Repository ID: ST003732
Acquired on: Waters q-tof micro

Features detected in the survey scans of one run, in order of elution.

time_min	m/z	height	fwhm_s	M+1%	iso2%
4.99	811.608	2.0e3	3	-	-
4.99	634.544	1.5e3	3	-	-
4.99	508.280	1.4e3	2	35	-
4.99	490.494	1.4e3	1	-	-
5.00	809.654	7.3e3	8	55	-
5.00	784.617	5.2e3	5	-	-
5.00	759.634	4.3e3	1	-	-
5.00	764.556	4.1e3	5	42	-
5.00	842.604	3.1e3	2	35	-
5.00	802.553	1.6e3	2	-	-
5.00	703.577	1.4e3	1	46	-
5.00	637.556	2.6e3	4	59	-
5.00	876.644	2.0e3	7	-	-
5.00	800.546	5.0e3	3	-	-
5.00	846.632	4.5e3	3	49	-
5.00	629.552	3.8e3	7	44	20
5.00	762.525	2.1e3	5	-	-
5.01	810.615	7.3e3	3	-	-
5.01	806.572	4.4e3	3	-	-
5.01	390.304	2.3e3	3	-	-
5.01	817.588	2.0e3	4	-	-
5.01	829.676	1.4e3	1	80	58
5.01	563.522	1.7e3	3	-	-
5.02	364.262	9.8e3	3	29	-
5.02	512.315	9.0e3	3	23	-
5.02	389.306	5.3e3	3	-	-
5.02	851.638	3.5e3	3	49	-
5.03	756.562	4.9e3	2	-	-
5.03	562.519	4.1e3	3	-	-
5.03	522.526	2.5e3	3	-	-
5.04	851.575	2.1e3	4	-	-
5.04	604.540	4.9e3	3	-	-
5.04	714.547	1.9e3	5	-	-
5.04	914.665	1.6e3	2	34	-
5.05	767.530	3.3e3	2	-	-
5.05	338.343	1.4e3	4	-	-
5.05	767.556	7.6e3	3	-	-
5.05	758.560	2.1e3	2	-	-
5.05	839.555	1.7e3	4	-	-
5.05	785.616	1.4e3	1	-	-
